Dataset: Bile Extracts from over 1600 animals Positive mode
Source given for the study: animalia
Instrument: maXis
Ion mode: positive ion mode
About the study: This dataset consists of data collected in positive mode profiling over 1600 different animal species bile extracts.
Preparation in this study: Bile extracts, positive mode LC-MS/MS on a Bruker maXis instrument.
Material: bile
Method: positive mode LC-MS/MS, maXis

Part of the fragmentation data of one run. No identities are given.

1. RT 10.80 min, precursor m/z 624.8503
622.025;100
216.923;21
623.030;21
226.956;20
158.966;13
539.997;13
477.990;9
226.935;8
415.992;6
415.972;6

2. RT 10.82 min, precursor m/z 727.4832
727.481;100
685.435;53
226.953;30
686.432;25
589.290;13
593.282;12
158.966;11
685.348;11
200.954;10
577.262;9

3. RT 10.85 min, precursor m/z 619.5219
540.003;100
619.524;53
558.018;42
455.975;38
158.962;34
477.976;33
270.978;31
617.433;25
226.953;20
617.583;20

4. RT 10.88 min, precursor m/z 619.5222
540.008;100
226.955;52
475.999;49
270.976;40
413.985;36
237.240;35
200.935;33
539.925;30
477.987;28
280.005;25

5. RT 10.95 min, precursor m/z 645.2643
577.277;100
578.287;32
142.943;24
575.268;19
595.299;11
578.229;11
158.962;11
135.004;10
226.955;9
579.210;7

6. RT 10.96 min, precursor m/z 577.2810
142.939;100
575.264;56
172.963;22
107.074;20
304.973;16
113.074;15
260.873;14

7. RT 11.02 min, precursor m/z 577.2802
142.939;100
575.274;26
226.948;24
142.916;13
575.443;12
438.228;11
575.200;10
269.011;10
371.005;9
575.145;9

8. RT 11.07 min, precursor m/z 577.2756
577.269;100
142.941;29
575.257;18
226.940;9
172.970;7
158.962;6
575.422;5
314.099;5
575.105;5

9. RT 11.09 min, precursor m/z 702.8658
226.952;100
158.964;28
362.927;12
227.957;9
294.934;5
430.903;3

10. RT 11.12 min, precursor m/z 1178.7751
226.952;100
430.915;74
362.925;49
498.906;32
634.873;30
566.895;27
702.867;24
431.917;13
770.847;13
135.001;10

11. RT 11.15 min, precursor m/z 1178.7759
226.952;100
430.911;39
566.883;30
362.920;30
498.902;30
702.867;15
634.869;14
158.970;11
294.938;10
770.860;10

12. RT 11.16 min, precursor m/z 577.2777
577.274;100
142.942;32
575.262;21
575.401;7

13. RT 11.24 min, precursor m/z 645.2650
577.277;100
578.290;26
575.259;22
200.951;16
142.938;14
579.270;11
643.565;10
226.912;9
645.273;9
574.528;9

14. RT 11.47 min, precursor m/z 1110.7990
226.952;100
430.911;94
362.925;59
566.897;26
294.942;23
634.890;23
498.888;21
770.853;16
702.819;12
702.853;11

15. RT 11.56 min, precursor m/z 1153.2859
1151.288;100
1153.273;75
226.948;29
430.912;23
362.928;15
474.925;15
608.884;12
158.962;11
270.973;10
226.918;9

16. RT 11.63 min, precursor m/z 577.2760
577.281;100
142.940;38
575.243;14
158.968;8
216.923;7
226.952;6
445.243;6
575.144;5
301.077;5
144.911;5

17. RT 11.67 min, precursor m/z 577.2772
577.281;100
142.940;28
575.268;17
226.952;13
135.007;7
575.421;6
457.320;6
235.102;5
180.975;5

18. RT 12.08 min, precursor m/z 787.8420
226.952;100
379.920;22
243.943;21
158.965;17
226.918;14
362.915;10
430.905;9
158.918;9
200.954;9
447.887;8

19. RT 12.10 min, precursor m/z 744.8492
200.953;100
226.954;40
336.931;19
270.979;12
404.919;10
404.895;10
158.966;9
135.002;6
606.311;6
218.909;5

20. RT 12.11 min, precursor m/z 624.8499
622.030;100
216.920;31
226.947;28
623.036;23
200.955;20
539.999;13
158.961;9
455.992;9
218.921;9
475.981;8

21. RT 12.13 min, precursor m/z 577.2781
577.277;100
142.941;30
575.263;23
575.182;5
144.939;3
160.950;3
575.130;2
243.941;2
218.925;2
457.334;1

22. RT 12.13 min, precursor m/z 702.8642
226.952;100
158.964;37
294.939;15
577.268;10
362.922;9
430.904;7
158.934;6
200.957;6
227.951;5
578.265;3

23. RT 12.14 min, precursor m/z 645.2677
577.278;100
578.285;33
575.266;18
579.274;10
578.185;7
577.144;7
142.935;5
575.200;5
576.273;4

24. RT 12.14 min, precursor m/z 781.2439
577.281;100
575.271;31
578.267;30
645.260;24
713.257;23
561.282;23
713.235;23
200.956;17
226.955;16
579.269;16

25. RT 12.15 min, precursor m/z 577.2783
577.277;100
142.940;31
575.258;13
160.949;2
457.320;2
575.159;2
144.935;1
575.067;1

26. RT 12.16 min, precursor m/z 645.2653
577.274;100
578.285;27
575.263;18
142.940;14
579.279;7
576.252;7
576.194;4
579.217;3

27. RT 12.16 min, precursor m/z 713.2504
577.279;100
578.279;34
575.262;19
645.267;13
579.274;11
226.953;6
576.272;6
580.274;5
264.268;5
645.211;5

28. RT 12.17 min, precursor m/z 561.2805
142.939;100
561.284;94
519.226;17
559.249;17
142.911;10
144.935;9
559.179;8
200.950;7
289.912;6
520.257;4

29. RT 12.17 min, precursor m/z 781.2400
577.277;100
578.281;32
645.270;28
579.282;14
575.266;13
646.237;13
226.950;12
713.230;10
577.161;9
643.246;8

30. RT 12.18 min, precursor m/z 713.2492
577.275;100
578.280;31
575.259;10
226.952;8
579.275;7
645.265;6
142.941;6
645.220;5
576.271;5
647.251;3

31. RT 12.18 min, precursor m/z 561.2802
561.276;100
142.938;61
158.966;10
519.242;10
200.952;8
289.898;8
559.263;7
226.957;7
160.953;7
559.524;6

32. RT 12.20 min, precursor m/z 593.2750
593.275;100
591.289;57
142.938;38
226.951;21
158.963;16
216.925;12
252.871;11
190.932;9
184.890;8
591.153;6

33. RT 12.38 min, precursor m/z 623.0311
540.004;100
623.034;95
558.020;41
477.991;40
393.966;26
455.991;24
475.998;23
413.980;20
415.975;17
331.956;16

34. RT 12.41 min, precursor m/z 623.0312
540.007;100
623.035;92
477.991;35
558.016;33
331.951;18
415.972;17
475.998;17
393.966;17
455.987;16
413.976;15

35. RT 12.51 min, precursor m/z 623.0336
540.006;100
623.033;90
477.988;42
558.020;35
393.969;30
475.994;28
455.986;25
413.977;20
331.955;14
415.969;13

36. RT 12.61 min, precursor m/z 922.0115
301.138;100
922.012;63
302.142;23
644.016;10
622.031;9
850.314;6
302.097;6
303.143;5
538.799;5
226.945;5

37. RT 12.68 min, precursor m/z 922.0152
301.140;100
922.014;57
302.132;20
644.014;17
301.089;16
497.298;6
746.860;5
342.097;4
303.165;4

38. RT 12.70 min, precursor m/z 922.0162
301.138;100
922.017;55
302.142;22
644.023;20
342.167;7
258.923;6
226.955;6
645.008;5
302.065;5
622.049;5

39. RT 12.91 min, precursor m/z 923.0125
301.139;100
923.024;35
302.143;34
303.141;7
342.178;7
644.016;5

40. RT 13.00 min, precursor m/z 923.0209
301.144;100
923.032;19
302.145;17
644.000;6
192.109;5
442.353;5

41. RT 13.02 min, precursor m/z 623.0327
540.007;100
623.030;94
477.988;42
558.018;40
393.972;23
455.988;21
475.991;21
415.969;17
413.975;15
331.950;15

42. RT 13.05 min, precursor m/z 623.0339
540.006;100
623.031;83
477.989;41
558.018;31
475.992;22
393.969;22
455.989;20
413.975;17
415.972;16
331.952;13

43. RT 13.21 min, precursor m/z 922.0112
922.015;100
301.141;69
302.147;10
644.008;5
302.119;4
320.973;3

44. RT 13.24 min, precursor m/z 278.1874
149.023;100
129.066;12
178.082;11
213.915;10
204.099;9
191.071;9
218.105;8
167.039;7
121.031;7
133.094;6

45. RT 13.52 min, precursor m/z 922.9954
301.142;100
745.011;15
302.148;14
299.122;12

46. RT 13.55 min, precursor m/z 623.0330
540.006;100
623.032;86
477.988;41
558.015;35
475.996;25
393.970;23
455.988;22
415.972;16
413.976;16
331.952;14

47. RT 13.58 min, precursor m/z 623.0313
540.006;100
623.032;87
477.989;43
558.016;35
475.994;24
393.969;23
455.986;20
415.974;15
331.952;14
413.976;12

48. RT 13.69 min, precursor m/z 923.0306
301.140;100
680.890;20
789.945;19
307.117;18
370.794;16
132.990;14

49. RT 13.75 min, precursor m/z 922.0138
922.024;100
301.142;36
302.145;11
301.102;9
789.988;7
622.039;5
644.013;5
156.058;5
181.020;5
499.965;5

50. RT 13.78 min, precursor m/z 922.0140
301.142;100
302.143;70
790.006;52
644.055;25
644.011;21
465.757;20
889.179;20
654.896;19
